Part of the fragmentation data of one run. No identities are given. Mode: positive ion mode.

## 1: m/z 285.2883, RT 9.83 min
95.0856 74
107.0877 45
111.0833 52
117.0924 57
123.1159 51
126.0202 51
136.1638 50
139.1210 60
145.1235 97
151.1516 57
153.1377 72
167.1422 48
170.8197 50
173.1579 52
179.1776 51
181.1589 50
187.1703 100
199.1703 57
211.1284 47
247.2483 47
249.7949 50
283.1875 47

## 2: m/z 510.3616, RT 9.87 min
117.0942 29
133.0889 29
152.9357 32
180.1774 33
184.0735 61
232.1238 62
233.1312 29
286.1477 29
336.2631 30
367.7310 33
369.2128 41
373.7258 33
401.2523 37
477.8590 32
487.3340 30
498.5398 29
499.3441 35
499.8591 100
507.3320 55
507.4456 30
508.3265 32
508.3636 40

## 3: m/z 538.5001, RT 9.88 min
135.1094 37
141.1249 32
158.9736 58
160.9742 39
177.0374 32
229.0665 44
266.2842 100
275.0375 44
291.7954 34
297.0901 40
322.2460 44
350.2870 46
354.9980 36
379.7768 47
387.2611 45
400.2765 32
408.3168 43
413.2940 37
453.8025 36
481.2878 37
504.2776 34
536.4611 35

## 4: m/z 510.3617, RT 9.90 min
133.0836 22
162.9453 24
210.1174 22
336.8171 25
341.2238 26
373.2083 28
373.7025 25
375.2386 23
375.2671 30
375.7399 28
379.3502 23
395.2214 22
444.7278 23
477.8326 21
499.7351 26
499.8511 48
507.3293 35
507.8051 22
507.8613 22
508.1087 27
508.3259 100
508.3700 34

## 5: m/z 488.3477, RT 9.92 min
165.0881 34
208.1468 36
254.1557 43
255.1525 41
282.9093 29
298.1711 30
311.2910 30
316.1962 30
327.8592 33
348.2457 37
351.1958 63
413.2845 33
437.2539 51
447.8927 37
477.3376 100
477.8386 72
478.3440 60
478.8510 41
479.7090 30
485.2919 86
486.2889 33
486.8114 36

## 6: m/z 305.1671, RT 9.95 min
113.0609 72
150.0367 53
158.9789 71
205.1897 63
230.0282 59
233.0129 77
259.0765 45
259.0989 61
275.0444 100
277.0328 54
303.1908 44
303.2428 40

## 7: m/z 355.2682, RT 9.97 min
157.1394 43
162.9480 40
168.1493 57
173.0839 40
184.0742 58
185.0786 52
187.0624 45
195.1782 48
200.9655 43
221.1362 53
227.2366 46
265.2676 84
275.2718 43
288.9208 41
293.2865 41
294.2885 100
314.1691 50
331.3847 41
341.1874 41
341.2976 47
353.1996 74
353.2672 90

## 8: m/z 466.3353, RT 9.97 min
127.1482 40
144.0755 47
149.0222 44
150.0269 38
155.0986 43
192.1466 38
225.0615 34
329.1984 57
335.3258 38
341.1947 43
389.2017 33
397.2336 36
421.2376 35
437.2335 40
455.3208 55
455.8247 43
463.2962 98
463.7793 100
463.8546 47
463.9840 46
464.3024 63
464.7857 35

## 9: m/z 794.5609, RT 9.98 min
146.9826 20
149.1315 10
184.0731 100
185.0747 18
232.1694 10
239.2461 11
395.3129 10
405.3316 10
440.2463 10
522.1745 9
611.4532 15
611.4613 26
615.4302 9
697.4709 16
727.4938 12
735.4554 10
735.5391 10
780.5549 20
790.6152 17
791.4828 11
791.5608 17
792.4925 12

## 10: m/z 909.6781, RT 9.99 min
146.9850 58
158.9600 50
177.1140 50
220.0338 60
225.0732 51
226.9534 100
232.0448 59
246.9100 49
362.9164 85
393.2305 53
463.3408 50
488.4410 49
514.4552 60
573.4832 87
698.5139 76
762.7457 53
795.5748 50
804.5276 50
808.5849 50
888.6677 80
905.5427 59
905.7108 82

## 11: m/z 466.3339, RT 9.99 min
121.0297 51
123.1200 45
133.0865 49
166.0069 46
179.0681 84
184.9837 44
231.0035 57
323.1678 49
329.1782 59
329.6843 53
340.2028 48
343.2000 50
374.2180 57
401.9377 56
402.1770 44
450.4349 45
455.8260 47
456.3401 47
461.8945 45
463.2991 67
463.7814 100
464.2661 49

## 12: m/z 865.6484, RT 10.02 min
134.0892 49
158.9626 46
173.0812 51
184.0744 74
226.9666 52
262.2529 45
285.1020 54
321.8639 52
430.9164 50
456.6804 43
463.2683 43
467.2548 43
478.1939 47
478.3200 45
514.4543 48
555.2598 49
573.4931 50
592.0646 48
613.4374 44
681.4752 50
697.5167 100
742.4601 44

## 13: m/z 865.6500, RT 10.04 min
105.0755 63
146.9787 83
217.0986 58
226.9528 58
279.0112 51
292.8533 50
362.9286 50
444.3465 56
475.9518 53
520.3666 53
537.3258 54
557.0428 70
681.5015 62
697.5256 100
698.5333 67
698.9847 63
821.5235 50
833.4902 55
861.5634 75
862.6635 77
863.1627 50
863.6210 54

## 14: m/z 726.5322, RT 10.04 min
146.9817 10
153.0293 10
158.7972 7
183.1700 6
184.0723 100
185.0754 6
191.1798 6
202.1743 6
226.9487 7
361.2727 25
362.2807 9
364.2627 20
368.3227 7
393.3020 7
419.7363 7
514.4557 11
569.4509 10
583.5117 16
664.3986 6
697.5252 11
722.5034 7
724.5326 26

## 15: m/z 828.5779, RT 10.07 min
146.9782 15
164.0062 10
164.9962 11
184.0726 100
184.2082 11
185.0787 21
285.9763 10
360.3296 10
420.9234 12
463.2473 12
623.4996 10
646.4692 17
697.5197 11
769.4914 13
775.4974 10
783.5515 12
807.5793 21
809.4457 12
811.4959 10
824.5861 29
825.5479 13
825.6130 13

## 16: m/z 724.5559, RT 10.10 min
114.0319 15
125.0950 14
146.9834 25
184.0721 90
361.2726 44
362.2811 27
364.2589 32
385.2361 48
388.8658 15
391.3164 15
396.3046 16
458.0851 14
535.9576 16
540.4723 100
541.4794 68
543.4885 16
581.5042 19
664.4718 27
665.4150 17
665.4620 29
720.5300 16
722.5002 33

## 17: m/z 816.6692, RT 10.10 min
104.1091 27
133.0875 28
135.1165 24
184.0735 100
184.2164 24
185.1329 26
221.8143 30
234.1806 26
253.2118 33
274.9885 24
281.1857 26
341.7354 33
393.0933 25
614.4193 26
635.4631 25
638.4334 25
681.6788 26
689.3984 34
791.5260 25
813.4301 29
813.5947 30
814.6325 33

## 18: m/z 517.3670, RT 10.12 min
125.0238 78
158.9779 72
161.0263 71
207.0635 100
235.0552 71
261.1494 94
265.2711 68
266.2895 83
313.8274 64
331.1315 100
336.1863 67
352.2375 70
371.1845 80
379.0410 78
383.3369 68
386.0684 77
392.2338 77
424.4657 71
476.7035 80
486.9218 85
489.3671 83
489.4450 84

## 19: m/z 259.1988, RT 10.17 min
102.1292 10
116.9737 13
121.8651 11
129.0531 11
190.2210 12
191.1358 11
194.9030 12
226.1581 14
245.0910 10
257.0988 100
257.1444 11
257.2575 14

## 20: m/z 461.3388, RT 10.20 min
155.0048 18
228.9918 20
229.0761 25
243.9468 18
268.3227 18
277.2765 17
302.2388 34
315.1790 17
317.3053 17
334.3290 21
353.2655 21
416.3285 18
417.3375 100
418.3371 52
420.2264 18
422.1945 17
432.7406 17
453.0327 23
458.4051 21
458.9036 17
458.9803 18
459.2019 17

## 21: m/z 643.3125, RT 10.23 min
228.1223 36
229.0668 34
252.2756 32
264.2759 56
272.1061 29
282.2787 29
305.2243 31
342.3204 33
350.9095 29
360.3193 30
370.4375 35
392.7541 40
428.3644 31
554.6513 38
600.3282 33
630.6132 38
639.4053 83
640.4233 100
640.9039 34
641.2414 30
641.4089 55
641.4604 32

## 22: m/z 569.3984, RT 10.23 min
97.9114 45
110.0687 54
149.0927 49
161.0919 57
173.1285 45
224.1583 47
226.9516 85
237.1655 46
259.1471 45
345.1273 45
362.8796 52
362.9212 45
426.2999 45
435.3306 46
473.2392 45
489.3746 46
513.4216 54
527.2315 51
553.3823 52
566.5559 100
566.5923 48
567.3820 73

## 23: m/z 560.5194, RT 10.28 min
123.0937 45
155.1383 46
169.1957 56
173.0735 46
273.0289 45
320.8620 44
331.8412 49
344.3218 45
347.1368 55
352.8873 77
381.7686 64
434.2310 56
469.9252 69
492.2612 57
495.8209 60
519.7860 60
526.8492 70
546.5283 56
557.2966 59
557.8510 53
558.3462 100
558.7582 48

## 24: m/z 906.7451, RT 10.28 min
146.9930 6
184.0731 6
202.0188 7
226.9478 11
295.9734 7
296.9017 7
309.1293 8
365.1797 7
429.3323 7
430.9249 7
457.2528 17
458.2668 14
555.3165 7
568.2458 8
569.3815 100
570.3849 39
571.3856 9
589.4973 6
702.8562 7
723.5220 6
839.7973 6
903.5657 13

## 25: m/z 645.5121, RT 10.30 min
121.0123 9
135.1025 9
144.0994 8
145.0635 10
169.1750 7
252.2670 10
254.0576 7
262.2563 8
264.2690 100
265.2693 14
282.2817 20
308.2345 7
322.3712 7
347.2480 7
435.2929 7
495.0105 7
522.4473 7
612.6005 18
630.6151 86
631.6197 36
641.4243 8
643.4498 14

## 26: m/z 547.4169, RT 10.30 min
109.0565 5
114.1359 4
133.0339 5
150.0732 4
165.0175 7
193.0113 63
194.0146 8
201.0444 4
221.1539 5
236.8550 4
239.2769 5
247.0072 4
264.2706 5
296.9222 5
305.1384 100
306.1434 26
307.1464 6
323.1481 17
324.1530 21
370.7590 5
451.2213 5
545.4684 5

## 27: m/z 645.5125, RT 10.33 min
117.0772 11
158.9729 12
198.0181 9
207.9319 14
234.9455 9
239.9639 9
249.1100 9
252.2693 16
253.2657 11
264.2681 100
265.2697 17
282.2776 22
283.2588 9
309.1646 9
519.3421 10
548.8568 9
557.3394 9
612.6052 10
630.6200 85
630.7601 11
631.6171 24
643.3669 18

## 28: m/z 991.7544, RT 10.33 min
179.0366 4
321.9608 4
345.1643 4
371.0045 5
387.3439 5
393.3222 4
441.2958 7
445.3281 100
446.2622 6
446.3329 38
527.6309 4
540.4729 7
569.3837 17
570.3887 6
572.3893 4
608.3296 4
664.4659 6
723.5385 8
724.4820 4
724.5336 6
764.8699 4
792.5101 4

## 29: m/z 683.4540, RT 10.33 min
146.9823 36
183.2322 51
236.9930 43
246.1016 38
257.1079 36
283.2746 36
315.2776 40
328.1228 40
379.2542 36
414.8883 35
423.2535 39
424.4863 33
450.5247 33
452.3507 34
464.7346 42
500.3190 34
503.4059 36
515.3374 36
615.4239 100
657.4334 38
681.3876 36
681.5450 41

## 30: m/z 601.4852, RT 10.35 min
184.0760 63
197.0645 64
233.0008 56
264.2837 73
265.9616 73
290.2583 63
330.9179 63
397.2656 77
439.2500 53
468.3441 55
506.3264 58
514.2494 64
525.1385 58
543.3798 60
560.5017 70
561.4847 100
580.5043 62
586.2610 63
598.2778 66
598.5292 82
599.3162 81
599.3766 56

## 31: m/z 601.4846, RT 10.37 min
110.1062 88
122.0982 85
129.9860 67
141.0565 100
173.0735 67
179.1430 64
266.9749 71
270.9652 68
363.1600 73
392.2022 90
393.2076 71
404.9113 68
413.2567 82
437.2420 67
454.3711 73
473.2347 71
493.3743 93
560.5009 93
579.4933 74
599.3356 75
599.3729 89
599.4037 71

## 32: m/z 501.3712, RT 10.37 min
148.0088 95
158.9601 46
188.0406 58
189.0513 58
203.0657 51
226.9482 100
240.1950 53
262.1727 53
265.2742 50
297.8212 49
329.1830 46
357.2510 62
362.9288 96
374.1186 49
430.8879 52
441.2155 57
450.0980 54
485.3542 62
485.7810 61
498.2383 65
498.4559 47
499.7893 47

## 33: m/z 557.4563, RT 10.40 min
189.1609 59
196.1190 58
226.9534 52
252.2693 61
255.2325 67
269.2716 66
282.2911 52
357.8343 82
359.2469 57
419.3456 51
430.9088 51
442.2862 55
453.2186 55
467.0320 65
473.8238 69
478.3296 66
485.2465 53
499.0516 58
506.3579 60
513.7684 56
555.3206 100
555.3870 70

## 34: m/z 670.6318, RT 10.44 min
100.9844 20
122.0959 19
184.0720 100
226.9788 20
251.0982 20
264.2673 42
272.3226 16
325.2065 24
334.1611 19
461.9337 17
469.9339 18
493.4825 16
553.8735 16
637.3929 16
639.4287 20
654.5326 23
655.5368 33
667.3920 50
667.5334 23
668.3936 34
668.6144 43
668.9449 16

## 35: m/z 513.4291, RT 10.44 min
163.1259 64
172.0777 47
175.0947 52
236.2400 67
244.1671 47
273.1144 45
293.2826 48
342.3055 60
360.2088 47
368.8232 82
408.2006 70
453.7731 51
471.7832 45
483.3154 51
486.8250 75
489.8145 54
494.5547 70
496.5388 60
507.8763 59
510.5003 51
510.8981 45
511.3926 100

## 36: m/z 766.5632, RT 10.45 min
146.9818 17
184.0726 100
185.0767 17
226.9525 13
427.2812 14
523.4681 16
540.4744 14
545.4450 13
621.4761 12
622.4889 17
638.4368 12
701.4014 13
710.5037 12
723.5355 19
724.5332 17
728.5212 33
729.5272 21
745.4702 20
762.6053 24
763.5602 16
763.6013 15
764.5007 12

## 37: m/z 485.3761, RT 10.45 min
118.0824 38
130.0971 41
158.9653 38
163.1081 39
177.1250 54
188.1060 41
205.1983 51
232.0845 53
299.1651 40
311.7021 56
329.6848 36
351.1964 42
359.2466 36
397.1465 38
401.1609 37
427.2902 47
481.2488 40
482.2631 68
482.3187 60
482.7994 49
483.2704 100
483.3066 43

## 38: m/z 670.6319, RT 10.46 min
104.1070 18
178.1218 23
184.0712 100
236.2332 29
237.2448 22
261.1074 20
263.9246 20
264.2686 46
305.1963 20
362.9438 25
487.1103 24
492.4805 44
539.1029 19
605.2513 19
615.4647 21
619.6819 23
636.4589 21
654.5277 46
660.4662 18
667.4038 74
668.3932 19
668.5846 19

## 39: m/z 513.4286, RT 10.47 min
116.0546 55
129.0915 38
226.9539 37
254.2510 66
272.0797 42
294.9509 43
330.3738 49
347.1665 42
352.0954 39
352.3082 49
391.1036 46
418.1605 40
428.1541 44
449.2456 40
450.3764 41
465.3606 37
503.7955 43
511.1877 46
511.2527 48
511.2921 90
511.3681 100
511.5277 52

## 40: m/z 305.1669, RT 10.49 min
131.9072 39
134.9960 36
158.9743 100
159.9801 40
275.0398 58
289.2351 37
295.2377 41
303.0519 39
303.1039 40
303.1558 37
303.2320 56

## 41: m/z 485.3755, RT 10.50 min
210.2156 38
243.1141 44
266.1722 39
313.1999 45
319.1283 38
327.2903 36
339.1689 56
341.3304 52
361.2097 45
375.1347 50
398.1378 42
407.0674 57
410.3091 50
429.3236 36
441.2982 38
442.3062 36
459.3883 38
477.3371 45
483.2697 100
483.3671 40
483.4111 76
483.7786 53

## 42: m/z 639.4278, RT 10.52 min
122.8400 51
244.1234 44
283.2658 55
340.2838 41
371.3068 51
375.1964 100
379.8660 47
434.3054 59
474.2562 43
480.8820 46
489.3123 52
503.3265 41
525.9087 63
526.9495 42
553.2974 45
569.3152 41
569.3721 50
573.3837 46
599.6258 45
613.7480 42
636.3130 46
637.4025 49

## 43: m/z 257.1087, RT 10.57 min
119.9316 88
165.0706 77
166.0818 68
167.0843 98
168.0954 98
173.1078 100
220.7551 93
240.1552 73
251.1143 80
255.1214 73

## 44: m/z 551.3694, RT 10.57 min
109.1024 100
112.0479 78
171.0955 68
188.1090 65
223.0637 82
268.2965 97
275.0443 80
281.9471 68
303.1462 92
345.9042 72
354.1521 75
363.1681 74
417.7422 100
426.2140 72
428.1960 69
465.2412 69
473.3348 68
477.7687 92
478.3255 78
479.2353 68
481.2516 65
497.1515 83

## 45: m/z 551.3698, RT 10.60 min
127.0360 39
134.0961 36
156.0738 72
171.0666 43
221.1361 36
224.9272 40
241.7575 42
247.2011 40
281.0953 33
286.1208 38
306.1492 49
311.2280 35
369.1976 42
397.2335 50
400.1333 42
417.2496 47
481.2637 100
482.2671 88
531.4529 44
533.5535 36
548.8375 34
549.3674 48

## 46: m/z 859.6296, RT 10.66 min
110.0186 4
123.1115 5
146.9820 7
226.9520 6
233.9676 5
252.7372 6
427.2987 5
441.2950 100
442.3008 40
443.3051 11
459.3039 5
492.3411 5
540.4650 7
594.2557 6
664.4711 5
723.5338 11
747.7997 5
754.5425 6
755.5428 6
797.5082 5
857.4937 5
857.5543 5

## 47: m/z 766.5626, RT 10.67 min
146.9827 41
170.0665 11
184.0738 100
185.0725 13
199.1563 13
397.0477 12
516.4734 15
540.4648 12
545.4411 15
621.4810 11
724.5159 13
728.5106 27
729.2219 11
748.5561 11
750.5289 17
754.5378 30
755.5368 14
762.6078 19
763.4428 13
763.5977 23
764.2703 11
764.5475 14

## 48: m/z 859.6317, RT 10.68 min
146.9833 6
166.0661 4
184.0738 8
189.0157 3
216.9229 3
226.9488 6
315.1604 9
441.2971 100
442.3006 28
540.4830 4
572.4802 3
665.4607 5
695.4608 5
703.4312 4
724.5402 4
754.5364 6
778.5308 3
804.5542 4
822.5320 6
830.5408 5
856.5745 5
857.5707 5

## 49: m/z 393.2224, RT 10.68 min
149.0295 56
184.9839 46
199.0242 49
209.0981 55
216.9170 41
219.7685 40
232.7882 44
246.8509 39
252.1237 38
325.0091 44
366.8581 49
391.1587 44
391.1877 100
391.2413 53
391.3030 42

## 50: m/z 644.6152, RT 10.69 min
109.0981 9
129.9854 9
172.9923 11
182.1242 12
197.0588 9
226.9498 14
252.2642 15
263.2335 9
264.2679 100
265.2749 9
282.2742 19
308.0738 11
442.9051 9
573.4173 9
589.4442 9
611.9064 10
612.4233 9
612.5997 19
630.6139 91
630.6973 9
631.6209 17
641.5913 11

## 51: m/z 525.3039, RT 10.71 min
158.9626 37
165.0907 38
182.0516 42
184.0744 41
185.1516 38
209.0433 42
233.1069 36
253.8767 40
266.2859 40
381.3271 45
424.7850 48
451.2337 39
455.2489 69
479.9183 38
486.3596 46
512.9729 40
516.5885 39
522.8292 38
523.2865 46
523.3206 52
523.4094 100
523.5984 42

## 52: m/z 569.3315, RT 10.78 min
137.1078 33
148.0136 42
158.9627 100
160.1212 38
173.1349 35
197.1314 34
198.1299 35
226.9527 61
241.0405 38
263.1754 40
295.1082 36
310.1971 35
314.3631 36
347.1220 36
362.9211 60
379.2151 36
430.9175 76
538.3596 36
565.2668 35
566.3315 34
566.3923 44
567.6295 38

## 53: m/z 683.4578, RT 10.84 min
125.0572 58
175.0921 56
177.1117 65
184.0381 80
184.0755 100
217.1164 58
226.9548 54
250.2541 57
268.3256 58
390.2740 57
477.1595 51
502.4079 62
545.4466 81
551.3155 54
597.3243 52
600.2988 53
620.9804 79
639.4842 65
679.4706 71
679.6905 69
679.9499 65
681.4778 80

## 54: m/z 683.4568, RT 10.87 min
133.1075 49
145.1020 51
184.0769 56
243.1177 47
250.2669 56
263.0918 45
265.1805 41
286.8587 39
316.1013 38
317.2059 40
531.3712 38
577.3503 44
613.3337 56
614.1139 49
614.3436 37
615.3718 49
627.3280 42
627.5921 46
656.0010 40
680.5659 62
681.4360 50
681.5002 100

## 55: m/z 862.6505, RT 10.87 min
184.0706 11
252.2663 11
264.2674 63
265.2720 28
282.2797 13
441.2963 100
442.3003 47
443.3069 13
491.5167 13
502.4908 11
520.5092 26
521.5108 27
529.4880 10
538.5190 25
539.5251 23
695.4557 10
754.5402 20
756.5298 12
844.6210 36
845.6157 12
859.5383 64
860.5386 34

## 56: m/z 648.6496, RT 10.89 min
135.1212 6
146.1127 7
173.1104 6
195.1452 6
220.9532 6
252.2664 16
264.2683 100
265.2732 25
282.2798 18
309.2068 6
456.3967 6
612.6086 6
613.6059 15
614.9033 7
615.8755 7
630.6195 87
631.4509 6
631.6220 47
644.5961 9
645.5967 25
645.9055 7
646.5903 10

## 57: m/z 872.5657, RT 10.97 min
121.1044 13
146.9818 28
173.1627 12
375.9413 13
441.2972 100
443.3067 13
455.3118 90
456.3147 42
478.3211 17
487.3394 14
620.4822 15
621.4774 18
622.4856 25
689.5190 15
693.4872 13
695.4570 18
746.4813 17
802.5405 21
803.5372 14
804.5423 13
806.5497 19
870.6306 15

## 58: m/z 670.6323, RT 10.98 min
165.1063 34
167.0855 39
168.0953 40
184.0731 53
202.1095 47
250.2479 38
266.9685 35
284.2599 36
295.1973 47
311.2943 58
315.1765 35
348.7515 34
401.9360 46
494.2765 33
505.4227 33
603.2421 38
652.3626 34
667.4086 76
667.8012 32
667.9219 44
668.4132 100
668.6027 34

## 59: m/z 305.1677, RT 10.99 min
95.1030 63
128.9877 91
129.9883 76
134.0917 88
143.8967 69
144.9151 72
154.0327 54
160.9153 61
186.8858 73
216.9436 100
224.8529 100
252.7847 69
260.1859 82
275.0449 57
276.0420 78
287.1552 52
303.0979 57
303.1386 49

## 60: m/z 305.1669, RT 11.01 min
111.9888 47
129.0667 39
141.1203 33
148.8596 31
158.9728 38
196.1606 24
202.2536 32
244.8546 38
249.1789 34
261.1589 36
272.7364 28
275.0411 70
277.0322 28
288.2348 31
301.2333 41
303.1057 100
303.1318 30
303.2116 24

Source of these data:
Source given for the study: Homo sapiens
MS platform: maXis
Preparation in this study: Samples extracted with ethyl acetate or methanol; analysed by LC-MS/MS on a maXis qTOF instrument.
Study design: Tandem MS dataset of lung samples from cystic fibrosis patients, extracted with ethyl acetate or methanol. The design compares the two extraction solvents across samples.
Extract: methanol
Clinical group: cystic fibrosis
Data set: Lung cysticFibrosis tandemMS
